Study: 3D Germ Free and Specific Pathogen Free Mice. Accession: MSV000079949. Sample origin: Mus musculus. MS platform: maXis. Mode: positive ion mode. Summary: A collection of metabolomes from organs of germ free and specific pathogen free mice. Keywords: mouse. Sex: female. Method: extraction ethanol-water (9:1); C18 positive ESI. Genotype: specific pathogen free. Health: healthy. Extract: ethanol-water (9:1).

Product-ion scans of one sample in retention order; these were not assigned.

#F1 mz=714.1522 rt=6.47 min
Ion m/z | 437.1891 | 519.6267 | 596.6215 | 615.1970 | 616.1764 | 616.2914 | 617.0504 | 617.1766 | 634.8445 | 636.6489
INTENSITY | 16 | 15 | 15 | 19 | 100 | 14 | 14 | 63 | 15 | 14

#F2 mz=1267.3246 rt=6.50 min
Ion m/z | 343.1311 | 401.2591 | 411.1949 | 539.7094 | 616.0729 | 616.1758 | 616.5220 | 617.1748 | 618.1757 | 1023.0316
INTENSITY | 10 | 11 | 10 | 12 | 10 | 100 | 11 | 37 | 14 | 11

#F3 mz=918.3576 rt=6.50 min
Ion m/z | 136.0821 | 145.0574 | 361.2787 | 614.1738 | 616.1731 | 617.1783 | 656.1657 | 657.1794 | 832.1362 | 901.7131
INTENSITY | 33 | 35 | 33 | 46 | 88 | 97 | 100 | 82 | 33 | 31

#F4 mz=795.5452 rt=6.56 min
Ion m/z | 184.0789 | 273.1633 | 418.6981 | 529.1996 | 530.1420 | 538.2142 | 616.1638 | 665.3077 | 752.0965 | 795.5424
INTENSITY | 12 | 12 | 13 | 12 | 13 | 14 | 19 | 12 | 14 | 100

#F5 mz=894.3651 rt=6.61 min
Ion m/z | 212.1658 | 297.9916 | 614.1796 | 615.8602 | 616.1741 | 617.1784 | 618.1768 | 638.1538 | 656.1685 | 706.9791
INTENSITY | 4 | 5 | 13 | 4 | 100 | 49 | 10 | 5 | 5 | 4

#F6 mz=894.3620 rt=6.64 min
Ion m/z | 566.3152 | 614.1785 | 616.1694 | 616.2510 | 616.3049 | 617.1798 | 618.1796 | 618.2814 | 634.1851 | 833.3004
INTENSITY | 13 | 10 | 100 | 12 | 9 | 41 | 9 | 11 | 9 | 8

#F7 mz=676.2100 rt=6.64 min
Ion m/z | 522.1371 | 540.1480 | 557.1747 | 595.1700 | 615.1874 | 616.1745 | 617.1816 | 618.1833 | 656.1625 | 657.1645
INTENSITY | 11 | 7 | 11 | 8 | 9 | 100 | 62 | 8 | 20 | 12

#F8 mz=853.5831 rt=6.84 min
Ion m/z | 104.1129 | 117.0976 | 175.1343 | 212.0416 | 460.2504 | 518.3229 | 519.3357 | 537.3894 | 616.1688 | 853.5829
INTENSITY | 20 | 12 | 12 | 10 | 12 | 36 | 14 | 11 | 10 | 100

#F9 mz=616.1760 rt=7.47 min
Ion m/z | 275.0195 | 300.0784 | 335.2566 | 379.2821 | 498.1816 | 557.1647 | 558.1620 | 558.8331 | 614.1810 | 616.1741
INTENSITY | 7 | 8 | 6 | 6 | 7 | 14 | 8 | 7 | 12 | 100

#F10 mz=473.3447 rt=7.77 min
Ion m/z | 162.9993 | 176.9463 | 222.2195 | 275.9271 | 303.1754 | 319.2596 | 327.3119 | 414.2687 | 469.9391 | 473.3444
INTENSITY | 13 | 12 | 17 | 14 | 13 | 12 | 17 | 13 | 15 | 100

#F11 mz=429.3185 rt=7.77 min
Ion m/z | 80.9574 | 145.1063 | 177.1711 | 205.0494 | 324.3215 | 327.0746 | 363.1254 | 367.3155 | 393.3354 | 429.3175
INTENSITY | 9 | 11 | 10 | 8 | 13 | 12 | 9 | 9 | 8 | 100

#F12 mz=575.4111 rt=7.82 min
Ion m/z | 147.1234 | 167.0152 | 184.0751 | 222.0678 | 242.2897 | 294.2562 | 340.9911 | 341.2958 | 366.9032 | 575.4113
INTENSITY | 13 | 14 | 20 | 12 | 13 | 10 | 10 | 13 | 12 | 100
